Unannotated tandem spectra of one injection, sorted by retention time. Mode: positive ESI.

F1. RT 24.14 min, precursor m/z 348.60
(192.0972 30%)
(203.0474 24%)
(210.1070 100%)
(324.3194 30%)
(326.9590 38%)
(326.9666 45%)
(327.0681 23%)
(327.0758 38%)
(327.0834 36%)
(327.9777 27%)

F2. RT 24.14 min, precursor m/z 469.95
(164.9173 32%)
(387.1131 73%)
(441.2638 48%)
(443.1827 74%)
(444.1939 24%)
(457.3224 23%)
(457.3494 100%)
(458.3407 37%)
(458.3617 23%)
(459.1766 26%)

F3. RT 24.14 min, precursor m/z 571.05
(89.0584 37%)
(133.0853 63%)
(443.1708 30%)
(499.2373 100%)
(500.2352 33%)
(545.3967 28%)
(545.4130 31%)
(555.2961 49%)
(555.3358 32%)
(561.3729 32%)

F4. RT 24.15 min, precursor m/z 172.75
(55.0525 33%)
(57.0631 17%)
(57.0652 31%)
(57.0684 100%)
(67.0532 43%)
(73.0271 60%)
(79.0523 17%)
(91.0527 13%)
(109.0968 13%)
(171.1368 68%)

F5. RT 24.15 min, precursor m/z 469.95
(164.9210 25%)
(387.1161 64%)
(441.2671 28%)
(443.1830 87%)
(443.2036 42%)
(443.3248 29%)
(444.1706 28%)
(457.3528 100%)
(458.3620 25%)
(459.1739 25%)

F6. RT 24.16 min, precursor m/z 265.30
(57.0673 20%)
(57.0694 24%)
(71.0812 6%)
(71.0848 7%)
(88.0729 13%)
(102.0900 10%)
(158.1556 6%)
(256.2614 100%)
(257.2646 18%)
(257.2692 13%)

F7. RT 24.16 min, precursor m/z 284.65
(57.0673 82%)
(57.0694 82%)
(81.0683 74%)
(89.0558 85%)
(89.0584 86%)
(89.0611 85%)
(201.0441 100%)
(267.0011 66%)
(279.0881 64%)
(279.0928 67%)

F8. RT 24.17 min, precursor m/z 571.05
(133.0838 28%)
(164.9228 29%)
(443.1830 25%)
(499.2376 100%)
(517.3530 25%)
(531.2388 39%)
(545.4003 33%)
(555.3097 39%)
(559.2765 25%)
(561.3833 27%)

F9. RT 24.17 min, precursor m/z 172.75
(55.0535 57%)
(57.0683 100%)
(67.0532 64%)
(73.0271 46%)
(77.0371 14%)
(79.0523 19%)
(81.0683 16%)
(91.0527 21%)
(109.0997 20%)
(171.1368 60%)

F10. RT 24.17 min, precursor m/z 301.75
(57.0673 10%)
(57.0694 12%)
(91.0500 12%)
(91.0527 15%)
(135.0407 58%)
(135.0440 54%)
(161.0944 100%)
(177.0508 16%)
(184.8875 9%)
(294.1329 9%)

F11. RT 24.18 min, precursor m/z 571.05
(133.0837 52%)
(164.9191 44%)
(499.2406 100%)
(500.2385 39%)
(531.2289 42%)
(531.2548 46%)
(545.3575 41%)
(545.4034 43%)
(555.3062 58%)
(561.3665 38%)

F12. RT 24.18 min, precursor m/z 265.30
(57.0683 23%)
(71.0836 9%)
(88.0742 15%)
(95.0855 7%)
(102.0885 9%)
(158.1521 7%)
(256.2636 100%)
(257.2623 14%)
(257.2691 13%)
(257.2736 10%)

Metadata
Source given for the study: Water
Sample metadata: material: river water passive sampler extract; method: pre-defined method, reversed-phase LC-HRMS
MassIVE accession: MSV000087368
